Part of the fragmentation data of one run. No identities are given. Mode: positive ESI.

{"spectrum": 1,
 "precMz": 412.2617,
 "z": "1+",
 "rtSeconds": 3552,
 "data": [[135.0556,47],[267.1004,7],[380.2338,17],[394.2491,100],[395.2333,25]]}

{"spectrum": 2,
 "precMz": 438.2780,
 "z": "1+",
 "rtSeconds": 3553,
 "data": [[139.9935,5],[191.0822,55],[205.0973,6],[336.1905,6],[406.2484,33],[423.2513,9],[432.1705,6],[438.2774,100]]}

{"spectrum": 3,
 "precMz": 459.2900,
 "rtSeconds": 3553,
 "data": [[56.0455,7],[84.0815,35],[128.8815,7],[163.0502,42],[177.0659,13],[233.1895,100],[265.2173,11],[313.2733,58],[335.0155,8],[397.2260,7]]}

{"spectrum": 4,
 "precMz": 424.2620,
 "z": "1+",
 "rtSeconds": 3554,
 "data": [[57.0347,13],[162.0793,5],[177.0659,22],[189.0666,18],[191.0818,20],[379.2384,23],[392.2330,22],[406.2484,72],[407.2292,8],[424.2649,100]]}

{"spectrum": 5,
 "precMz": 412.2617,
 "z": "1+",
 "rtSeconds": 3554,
 "data": [[135.0556,43],[267.1012,7],[380.2319,18],[394.2484,100],[395.2346,29],[412.2560,5]]}

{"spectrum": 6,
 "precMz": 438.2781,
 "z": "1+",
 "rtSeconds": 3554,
 "data": [[53.9084,5],[74.8842,6],[80.9465,5],[95.9555,6],[103.1021,6],[104.9854,6],[110.0139,5],[163.9560,7],[191.0817,57],[259.2345,7],[406.2474,32],[423.2508,24],[438.2766,100]]}

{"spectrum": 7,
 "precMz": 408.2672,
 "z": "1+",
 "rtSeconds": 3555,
 "data": [[161.0711,27],[240.1120,9],[376.2385,70],[390.2536,7],[393.2403,7],[408.2653,100]]}

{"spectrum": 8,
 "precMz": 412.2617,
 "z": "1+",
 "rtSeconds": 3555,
 "data": [[135.0554,42],[348.4036,5],[380.2334,14],[394.2488,100],[395.2338,28],[412.2573,7]]}

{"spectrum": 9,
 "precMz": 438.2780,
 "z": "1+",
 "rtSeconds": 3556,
 "data": [[102.9448,5],[191.0815,62],[197.8822,5],[406.2514,35],[423.2518,18],[438.2767,100]]}

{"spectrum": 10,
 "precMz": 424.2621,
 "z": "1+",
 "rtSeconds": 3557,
 "data": [[57.0346,13],[99.0812,3],[124.0181,3],[157.1225,5],[162.0789,4],[177.0664,23],[189.0659,13],[191.0821,22],[378.4130,3],[379.2387,15],[392.2328,32],[406.2494,68],[407.2328,11],[424.2643,100]]}

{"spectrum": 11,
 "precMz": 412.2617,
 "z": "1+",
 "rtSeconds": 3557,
 "data": [[135.0555,46],[285.0226,4],[352.2369,5],[377.2199,4],[380.2320,15],[394.2487,100],[395.2325,18],[405.7406,4],[412.2564,6]]}

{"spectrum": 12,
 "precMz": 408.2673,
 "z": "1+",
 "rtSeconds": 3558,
 "data": [[161.0710,21],[240.1124,10],[376.2383,66],[390.2537,6],[391.2388,4],[393.2403,6],[408.2657,100]]}

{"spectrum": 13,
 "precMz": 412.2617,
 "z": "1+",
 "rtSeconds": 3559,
 "data": [[135.0554,36],[267.1011,6],[295.1352,4],[309.1474,4],[352.2369,14],[367.2352,4],[380.2324,15],[394.2025,5],[394.2492,100],[395.2334,19],[412.2600,7]]}

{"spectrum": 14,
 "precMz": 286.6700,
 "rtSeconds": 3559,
 "data": [[55.0554,44],[57.0711,78],[69.9465,40],[162.1819,50],[216.1881,49],[240.9114,65],[254.0926,100]]}

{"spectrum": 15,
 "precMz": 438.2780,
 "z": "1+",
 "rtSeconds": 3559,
 "data": [[58.9778,5],[73.9701,4],[139.0280,5],[176.8763,5],[191.0810,48],[205.0958,7],[359.0972,5],[374.2240,7],[379.2390,12],[406.2499,32],[423.2510,13],[438.2773,100]]}

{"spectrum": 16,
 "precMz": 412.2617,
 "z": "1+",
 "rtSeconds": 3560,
 "data": [[135.0558,28],[352.2394,14],[380.2317,8],[394.2488,100],[395.2345,18]]}

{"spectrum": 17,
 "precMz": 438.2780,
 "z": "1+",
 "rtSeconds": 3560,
 "data": [[142.9549,8],[191.0818,74],[195.0588,7],[205.0973,9],[350.1886,8],[388.8138,7],[406.2465,32],[423.2512,16],[438.2778,100]]}

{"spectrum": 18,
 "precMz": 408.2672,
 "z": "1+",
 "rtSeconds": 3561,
 "data": [[161.0710,22],[240.1127,10],[376.2382,71],[390.2548,7],[393.2410,5],[408.2654,100]]}

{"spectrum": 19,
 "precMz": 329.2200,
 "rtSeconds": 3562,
 "data": [[53.8960,3],[83.0864,4],[98.9845,4],[165.0662,55],[247.1442,64],[264.8728,5],[288.1958,7],[329.2223,100]]}

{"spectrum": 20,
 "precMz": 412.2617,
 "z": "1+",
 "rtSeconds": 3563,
 "data": [[135.0555,18],[170.0717,4],[267.1000,4],[352.2379,18],[380.2335,14],[394.2491,100],[395.2329,9]]}

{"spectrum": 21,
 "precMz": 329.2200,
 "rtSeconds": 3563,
 "data": [[98.9845,7],[103.0069,4],[110.9615,3],[165.0658,61],[247.1443,55],[264.8708,4],[268.2640,5],[276.7782,4],[282.8839,6],[329.2213,100]]}

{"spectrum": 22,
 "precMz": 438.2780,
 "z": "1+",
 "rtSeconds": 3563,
 "data": [[69.0776,5],[75.0286,5],[76.9140,5],[138.0391,5],[187.0914,6],[191.0816,65],[404.0191,6],[406.2491,32],[423.2524,27],[438.2767,100]]}

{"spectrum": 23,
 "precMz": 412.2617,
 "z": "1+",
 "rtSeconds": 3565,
 "data": [[135.0557,11],[170.0710,4],[267.1015,4],[352.2372,24],[380.2333,10],[394.2493,100],[395.2324,9]]}

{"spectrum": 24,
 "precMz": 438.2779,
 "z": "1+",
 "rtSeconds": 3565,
 "data": [[151.9165,7],[191.0819,49],[201.8627,7],[406.2478,41],[410.3476,7],[423.2556,16],[438.2779,100]]}

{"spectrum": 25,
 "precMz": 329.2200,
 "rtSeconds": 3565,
 "data": [[80.9347,5],[98.9848,6],[165.0660,67],[172.9783,5],[247.1439,77],[264.8744,9],[329.2223,100]]}

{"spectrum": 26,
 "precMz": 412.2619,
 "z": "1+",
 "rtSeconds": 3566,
 "data": [[135.0547,11],[170.0721,6],[267.1010,7],[352.2386,18],[380.2339,11],[394.2487,100],[395.2328,8]]}

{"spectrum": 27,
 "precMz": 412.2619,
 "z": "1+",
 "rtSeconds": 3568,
 "data": [[135.0555,15],[170.0719,10],[267.1006,6],[352.2384,20],[380.2337,12],[394.2492,100],[395.2328,7],[412.2583,8]]}

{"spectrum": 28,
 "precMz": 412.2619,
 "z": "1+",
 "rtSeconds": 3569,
 "data": [[135.0557,9],[170.0717,8],[352.2386,19],[380.2351,11],[394.2487,100]]}

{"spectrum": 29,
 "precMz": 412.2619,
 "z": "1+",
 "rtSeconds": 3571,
 "data": [[135.0554,12],[170.0713,11],[352.2379,20],[380.2325,8],[394.2491,100]]}

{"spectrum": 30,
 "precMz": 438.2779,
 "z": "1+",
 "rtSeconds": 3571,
 "data": [[80.9148,7],[191.0817,44],[201.1411,8],[264.3031,8],[357.1999,7],[394.9957,7],[406.2477,30],[438.2779,100]]}

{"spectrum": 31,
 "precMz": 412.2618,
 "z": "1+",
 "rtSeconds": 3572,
 "data": [[135.0556,11],[170.0714,16],[267.1010,7],[352.2382,21],[380.2337,18],[394.2491,100]]}

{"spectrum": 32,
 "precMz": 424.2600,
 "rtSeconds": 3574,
 "data": [[57.0345,9],[177.0657,18],[189.0666,15],[191.0813,22],[350.1869,3],[379.2374,21],[392.2332,27],[396.2658,4],[406.2489,76],[407.2287,16],[424.2654,100]]}

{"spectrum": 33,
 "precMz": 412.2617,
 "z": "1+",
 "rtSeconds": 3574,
 "data": [[135.0554,7],[170.0713,17],[352.2384,22],[380.2331,10],[394.2489,100]]}

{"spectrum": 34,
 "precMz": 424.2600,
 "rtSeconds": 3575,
 "data": [[57.0345,3],[162.0793,9],[177.0665,18],[189.0665,12],[191.0817,24],[342.8851,4],[350.1874,4],[375.2071,5],[379.2352,21],[392.2327,38],[406.2492,72],[407.2357,16],[424.2651,100]]}

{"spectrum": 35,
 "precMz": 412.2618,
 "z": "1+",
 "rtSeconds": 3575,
 "data": [[135.0556,4],[170.0718,16],[352.2382,18],[380.2332,12],[394.2493,100]]}

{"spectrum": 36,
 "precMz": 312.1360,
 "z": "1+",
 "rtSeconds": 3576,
 "data": [[57.0709,11],[71.0864,5],[103.0762,6],[117.0915,4],[185.0722,8],[213.0659,16],[266.1287,100],[271.2630,65],[312.1340,13]]}

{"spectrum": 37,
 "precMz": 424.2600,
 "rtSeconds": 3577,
 "data": [[57.0346,9],[177.0660,15],[189.0665,14],[191.0811,18],[367.1909,4],[379.2377,25],[392.2321,24],[406.2496,82],[407.2302,21],[424.2652,100]]}

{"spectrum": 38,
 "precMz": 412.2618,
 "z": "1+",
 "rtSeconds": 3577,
 "data": [[135.0557,7],[170.0716,17],[352.2385,21],[380.2341,9],[394.2490,100]]}

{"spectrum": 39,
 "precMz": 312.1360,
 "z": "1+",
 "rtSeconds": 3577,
 "data": [[57.0709,12],[71.0863,4],[103.0765,9],[185.0720,7],[213.0659,15],[248.1190,7],[266.1288,100],[271.2632,60],[312.1335,18]]}

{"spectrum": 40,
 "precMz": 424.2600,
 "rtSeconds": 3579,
 "data": [[57.0347,5],[162.0799,3],[177.0656,16],[189.0668,12],[191.0813,20],[350.1917,3],[379.2361,17],[392.2336,31],[396.2690,4],[406.2487,79],[407.2367,11],[424.2655,100]]}

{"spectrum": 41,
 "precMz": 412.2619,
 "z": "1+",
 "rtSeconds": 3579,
 "data": [[135.0556,7],[170.0710,20],[176.0949,8],[352.2387,25],[380.2324,17],[394.2488,100]]}

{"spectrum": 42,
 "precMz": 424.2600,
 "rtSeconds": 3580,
 "data": [[162.0785,4],[177.0665,19],[189.0657,26],[191.0811,39],[350.1865,6],[379.2349,33],[392.2327,40],[396.2655,6],[406.2000,6],[406.2488,100],[407.2286,24]]}

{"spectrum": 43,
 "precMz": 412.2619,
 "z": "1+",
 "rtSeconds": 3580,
 "data": [[170.0714,17],[176.0946,18],[352.2383,21],[380.2328,13],[394.2487,100]]}

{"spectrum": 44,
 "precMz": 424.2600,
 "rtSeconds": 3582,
 "data": [[57.0345,5],[177.0657,21],[189.0664,20],[191.0817,33],[379.2378,29],[392.2341,33],[406.2490,100],[407.2345,19]]}

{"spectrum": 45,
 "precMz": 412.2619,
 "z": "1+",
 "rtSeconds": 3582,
 "data": [[170.0707,18],[176.0945,18],[267.1015,5],[352.2385,23],[380.2348,14],[394.2487,100],[395.2318,4]]}

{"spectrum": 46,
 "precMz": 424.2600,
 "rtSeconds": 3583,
 "data": [[57.0346,4],[177.0664,12],[189.0659,15],[191.0815,24],[379.2375,24],[392.2337,32],[396.2673,3],[406.2014,3],[406.2500,77],[407.2318,16],[424.2661,100]]}

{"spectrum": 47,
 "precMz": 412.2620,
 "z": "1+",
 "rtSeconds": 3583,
 "data": [[135.0559,5],[170.0713,17],[176.0941,24],[352.2384,23],[380.2315,12],[394.2491,100]]}

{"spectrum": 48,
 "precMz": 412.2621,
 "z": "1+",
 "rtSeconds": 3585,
 "data": [[170.0709,16],[176.0947,33],[352.2380,18],[380.2342,11],[394.2492,100]]}

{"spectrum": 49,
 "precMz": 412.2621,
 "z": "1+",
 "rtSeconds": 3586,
 "data": [[170.0711,23],[176.0946,36],[352.2393,25],[380.2328,13],[394.2492,100]]}

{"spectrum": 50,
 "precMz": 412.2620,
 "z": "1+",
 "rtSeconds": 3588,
 "data": [[170.0720,19],[176.0947,41],[267.1005,9],[352.2388,21],[380.2334,10],[394.2494,100]]}

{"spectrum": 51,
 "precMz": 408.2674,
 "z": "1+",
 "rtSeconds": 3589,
 "data": [[93.9872,1],[161.0711,13],[212.0046,1],[215.2130,1],[240.1132,13],[376.2387,22],[390.2553,7],[393.2421,2],[408.2649,100]]}

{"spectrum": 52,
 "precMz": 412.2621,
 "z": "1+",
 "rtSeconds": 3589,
 "data": [[170.0712,22],[176.0946,51],[267.1007,5],[352.2386,19],[380.2333,7],[394.2491,100]]}

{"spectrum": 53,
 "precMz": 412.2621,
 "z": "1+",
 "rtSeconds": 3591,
 "data": [[170.0714,25],[176.0945,68],[267.1001,5],[352.2388,21],[380.2334,17],[394.2491,100],[412.2660,4]]}

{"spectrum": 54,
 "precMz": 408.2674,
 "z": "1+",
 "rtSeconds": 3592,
 "data": [[71.9728,1],[92.9696,1],[161.0709,12],[240.1127,12],[279.2005,1],[376.2390,19],[390.2545,10],[393.2420,2],[408.2653,100]]}

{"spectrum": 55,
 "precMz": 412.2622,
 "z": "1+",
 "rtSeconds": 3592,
 "data": [[170.0720,27],[176.0944,62],[225.1566,4],[352.2374,26],[380.2339,16],[394.2021,6],[394.2491,100],[394.2965,6],[412.2599,4]]}

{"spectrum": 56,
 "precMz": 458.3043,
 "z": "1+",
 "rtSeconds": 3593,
 "data": [[176.0743,4],[177.0662,8],[204.0751,3],[206.0924,33],[214.0745,6],[366.2253,5],[379.2359,4],[397.2491,19],[398.2493,4],[458.3018,100]]}

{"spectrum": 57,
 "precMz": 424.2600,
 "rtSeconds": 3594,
 "data": [[177.0660,22],[189.0658,19],[191.0814,23],[350.1868,6],[353.2227,5],[379.2373,23],[392.2329,40],[406.2490,100],[407.2351,13],[424.2615,93]]}

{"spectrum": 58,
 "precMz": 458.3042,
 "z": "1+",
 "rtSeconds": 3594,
 "data": [[62.9244,3],[64.0119,3],[73.9578,3],[79.0620,3],[177.0662,6],[201.0665,3],[206.0930,28],[214.0748,5],[314.2534,4],[379.2426,4],[397.2492,22],[458.3023,100]]}

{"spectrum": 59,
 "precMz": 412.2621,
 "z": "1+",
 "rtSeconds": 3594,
 "data": [[170.0715,28],[176.0946,81],[269.8214,4],[288.8341,5],[352.2379,28],[380.2334,9],[394.2490,100]]}

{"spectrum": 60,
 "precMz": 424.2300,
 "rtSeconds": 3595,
 "data": [[177.0660,25],[189.0663,21],[191.0811,24],[379.2374,25],[392.2343,30],[406.2491,100],[407.2349,19]]}

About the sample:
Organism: Streptomyces coelicolor
MS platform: Diones UltiMate 3000
Preparation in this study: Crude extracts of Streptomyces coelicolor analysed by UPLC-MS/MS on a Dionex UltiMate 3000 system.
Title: Streptomyces data August 2019
Tags: Streptomyces
